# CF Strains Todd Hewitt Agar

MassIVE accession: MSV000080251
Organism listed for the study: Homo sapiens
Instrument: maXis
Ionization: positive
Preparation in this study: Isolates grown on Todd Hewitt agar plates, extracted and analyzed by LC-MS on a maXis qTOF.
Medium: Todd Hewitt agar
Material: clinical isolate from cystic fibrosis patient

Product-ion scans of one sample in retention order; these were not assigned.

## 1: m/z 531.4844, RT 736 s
strong (>30%): 158.9661 226.9461 531.4845
medium (5-30%): 90.9776 162.0448 176.0741 184.8841 198.0498 465.3578 500.5684

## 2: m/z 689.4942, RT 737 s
strong (>30%): 689.4959
medium (5-30%): 352.8945 465.2448 546.9393 577.3674 578.3768 686.4318
weak (<5%): 218.9176 551.5076 553.3364

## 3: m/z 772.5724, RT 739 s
strong (>30%): 772.5752
medium (5-30%): 226.9552 268.8564 286.7126 335.2206 349.2201 372.9664 385.0680 425.3729 531.5106

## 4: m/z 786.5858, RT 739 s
strong (>30%): 786.5864
medium (5-30%): 226.9512 323.1385 376.1814 412.8506 535.8780 598.9421 744.1357 783.2748 784.5664

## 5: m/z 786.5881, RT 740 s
strong (>30%): 226.9557 786.5891
medium (5-30%): 203.1384 239.0556 244.9809 299.3195 354.1971 449.0260 459.1460 784.5717

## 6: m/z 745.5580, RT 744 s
strong (>30%): 745.5609
medium (5-30%): 134.0252 164.0129 216.9281 256.0909 348.8675 578.6259 591.0096 633.4431 743.8379

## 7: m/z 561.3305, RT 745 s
strong (>30%): 559.3809 559.5219 561.3300
medium (5-30%): 93.0773 135.0027 158.9630 163.0061 290.9321 473.2758 559.4593

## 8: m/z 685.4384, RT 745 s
strong (>30%): 216.9246 226.9521 239.0550 241.0697 577.3784 685.4388
medium (5-30%): 151.0755 158.9680 176.0711 352.9075

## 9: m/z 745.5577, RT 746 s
strong (>30%): 745.5627
medium (5-30%): 184.8938 221.0458 288.1982 372.1942 437.2825 480.9734 494.2123 633.4464 634.4334

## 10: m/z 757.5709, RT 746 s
strong (>30%): 299.0626 757.5746
medium (5-30%): 149.0477 226.9533 300.0641 355.0739 429.0849 503.1155 505.0900 691.5103

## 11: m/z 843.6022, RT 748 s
strong (>30%): 87.0469 162.0524 176.0664 761.5856 843.6054
medium (5-30%): 157.1154 200.1198 234.1831 298.0322 705.4570

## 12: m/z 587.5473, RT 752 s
strong (>30%): 587.5533
medium (5-30%): 90.9754 148.9333 158.9682 177.0704 216.9193 256.9015 311.2872 510.2670 539.5403

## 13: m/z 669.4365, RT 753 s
strong (>30%): 226.9525 669.4398
medium (5-30%): 87.0467 135.0024 175.0529 175.9589 177.1290 241.0910 298.0305 667.4837

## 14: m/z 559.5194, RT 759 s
strong (>30%): 559.5197
medium (5-30%): 158.9681 162.0555 216.9238 217.9370 337.9167 515.3272 516.3254 523.3991 557.4485

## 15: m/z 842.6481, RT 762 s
strong (>30%): 226.9510 842.6456
medium (5-30%): 198.9666 200.9512 362.9249 395.2493 440.1689 507.1482 817.3980 840.6084

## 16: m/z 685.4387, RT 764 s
strong (>30%): 685.4363
medium (5-30%): 87.0449 211.0537 216.9189 217.9420 234.1811 239.0646 313.1957 481.8073 545.9703

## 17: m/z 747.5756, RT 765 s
strong (>30%): 745.5645 747.5747
medium (5-30%): 158.9685 216.9277 226.9463 505.3321 521.3074 523.3301 589.4279 633.4319

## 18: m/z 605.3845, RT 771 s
strong (>30%): 537.3958 603.4114
medium (5-30%): 129.0752 175.1531 299.0612 415.3015 537.1665 537.4578 538.4011 539.4084

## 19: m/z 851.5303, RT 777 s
strong (>30%): 851.5257
medium (5-30%): 189.1303 227.9553 305.1585 336.1440 363.9174 440.8720 711.3991 737.4875 849.5485

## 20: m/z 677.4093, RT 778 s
strong (>30%): 495.2678 551.3224 607.3907 663.4542 677.4099
medium (5-30%): 439.2184 496.2726 631.4053 664.4538 675.4434

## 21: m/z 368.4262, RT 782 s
strong (>30%): 368.4282
medium (5-30%): 145.1630 158.9682 175.0613 189.0111 324.2903 324.3311 324.3726 325.3329 344.2453

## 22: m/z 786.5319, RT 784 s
strong (>30%): 124.0879 125.0872
medium (5-30%): 123.0922 126.0596 130.1635 180.8227 607.3870 608.3774 665.4748 725.0012

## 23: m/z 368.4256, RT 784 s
strong (>30%): 368.4275
medium (5-30%): 95.0842 161.0193 184.1688 232.9804 324.3189 324.3892 325.3316 329.9807 366.3263

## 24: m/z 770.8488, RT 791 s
strong (>30%): 226.9514 362.9253
medium (5-30%): 110.0743 111.0894 195.0066 227.9492 228.9548 294.9474 294.9796 430.9122

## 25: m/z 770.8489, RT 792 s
strong (>30%): 226.9513 362.9249 430.9138
medium (5-30%): 110.0693 158.9637 228.9547 294.9381 381.9667 572.4984 706.4323

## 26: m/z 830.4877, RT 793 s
strong (>30%): 226.9498 352.8940 420.8829 488.8705 762.5010 763.5040
medium (5-30%): 165.1117 166.1136 227.9521 764.5146
